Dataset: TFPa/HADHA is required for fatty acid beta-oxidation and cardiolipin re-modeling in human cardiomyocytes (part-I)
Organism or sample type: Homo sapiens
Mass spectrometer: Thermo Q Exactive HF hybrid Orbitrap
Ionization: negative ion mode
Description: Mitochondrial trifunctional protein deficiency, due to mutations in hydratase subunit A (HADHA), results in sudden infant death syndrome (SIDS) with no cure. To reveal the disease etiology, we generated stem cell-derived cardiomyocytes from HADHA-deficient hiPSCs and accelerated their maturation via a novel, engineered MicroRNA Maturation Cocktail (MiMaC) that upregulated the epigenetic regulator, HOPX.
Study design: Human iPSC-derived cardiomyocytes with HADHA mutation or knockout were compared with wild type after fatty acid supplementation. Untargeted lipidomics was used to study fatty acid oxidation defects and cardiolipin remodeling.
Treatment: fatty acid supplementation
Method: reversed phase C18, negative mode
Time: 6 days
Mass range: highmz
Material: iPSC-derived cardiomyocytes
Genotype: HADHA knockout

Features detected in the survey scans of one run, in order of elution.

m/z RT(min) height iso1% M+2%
1635.9900 9.13 4.5e4 - -
1454.8007 9.13 4.2e4 - -
1556.9455 9.13 3.8e4 - -
1655.9648 9.13 2.8e4 92 -
1644.9683 9.13 2.6e4 - -
1697.9723 9.13 2.6e4 - -
1595.9354 9.13 2.5e4 79 81
1682.9751 9.13 2.0e4 - -
1647.9566 9.13 1.9e4 87 32
1667.0099 9.13 1.8e4 - -
1497.9742 9.14 1.1e5 - -
1544.9849 9.14 8.4e4 - -
1579.9835 9.14 7.9e4 74 -
1539.9906 9.14 6.8e4 53 -
1527.0125 9.14 6.1e4 - -
1633.9837 9.14 5.5e4 - -
1619.9353 9.14 5.5e4 81 -
1645.9509 9.14 3.6e4 - -
1636.9726 9.14 3.3e4 - -
1611.9533 9.14 2.9e4 70 -
1708.9899 9.14 2.6e4 - -
1439.0116 9.14 2.5e4 - -
1662.9867 9.14 2.4e4 - -
1638.9476 9.14 2.4e4 - -
1675.9381 9.14 2.1e4 - -
1701.9591 9.14 1.9e4 92 -
1721.9906 9.14 1.9e4 - -
1546.9850 9.15 2.1e4 - -
1438.0145 9.16 3.4e4 - -
1707.9868 9.16 2.2e4 - -
1454.8437 9.16 2.1e4 - -
1523.9919 9.16 5.1e4 - -
1588.9952 9.16 4.3e4 - -
1571.0049 9.16 3.9e4 - -
1627.9980 9.16 2.9e4 - -
1637.9725 9.16 2.3e4 - -
1746.9587 9.16 1.9e4 - -
1663.9795 9.17 2.3e4 - -
1679.9768 9.17 2.1e4 - -
1657.9580 9.17 2.7e4 - -
1480.8112 9.17 2.0e4 - -
1486.0261 9.17 1.7e4 - -
1586.9904 9.18 1.0e5 75 -
1618.9313 9.18 5.9e4 - -
1565.0051 9.18 5.8e4 66 38
1641.9936 9.18 4.9e4 107 93
1569.9994 9.18 4.4e4 - -
1666.0217 9.18 4.0e4 109 -
1644.9550 9.18 3.7e4 - -
1659.9994 9.18 3.2e4 78 -
1651.9988 9.18 3.2e4 87 45
1389.9827 9.18 2.7e4 94 49
1646.9523 9.18 2.6e4 - -
1621.9435 9.18 2.5e4 - -
1607.9869 9.18 2.5e4 - -
1541.9991 9.18 2.4e4 59 -
1481.2519 9.18 2.2e4 - -
1700.9416 9.18 2.2e4 - -
1572.0047 9.18 2.1e4 - -
1669.9962 9.18 2.0e4 71 -
1578.0044 9.18 4.8e4 129 -
1298.9013 9.18 4.1e4 92 38
1586.0137 9.19 7.5e4 - -
1436.0050 9.19 5.0e4 83 -
1524.9936 9.19 4.1e4 - -
1409.9872 9.19 3.5e4 83 -
1606.0009 9.19 2.9e4 79 -
1668.9916 9.19 2.5e4 - -
1668.0187 9.19 1.7e4 - -
1610.0318 9.20 2.0e4 87 -
1460.0039 9.20 2.0e4 - -
1442.0139 9.24 5.4e4 91 -
1292.9578 9.24 2.3e4 91 78
1415.9992 9.24 3.5e4 - -
1462.0204 9.26 5.9e4 85 82
1417.0008 9.26 2.6e4 - -
1444.0205 9.27 2.6e4 32 13
1485.0036 9.27 2.0e4 - -
1412.0044 9.29 2.5e4 - -
1468.0323 9.31 3.4e4 96 42
1413.0081 9.31 2.2e4 - -
1533.0658 9.33 2.8e4 47 20
1354.9771 9.36 2.0e4 - -
1374.9522 9.36 4.6e4 - -
1532.0639 9.37 3.2e4 - -
1508.9828 9.37 1.3e5 - -
1483.9381 9.37 1.2e5 104 85
1447.9620 9.37 7.1e4 89 -
1373.9480 9.37 6.3e4 - -
1493.9639 9.37 5.3e4 - -
1488.9675 9.37 4.8e4 - -
1590.9965 9.37 4.5e4 - -
1565.9431 9.37 4.1e4 101 -
1457.9240 9.37 4.0e4 103 87
1575.9716 9.37 3.8e4 - -
1375.9583 9.37 3.7e4 - -
1481.9567 9.37 3.6e4 113 -
1568.9132 9.37 3.1e4 86 83
1583.9749 9.37 3.0e4 - -
1557.9894 9.37 2.8e4 88 -
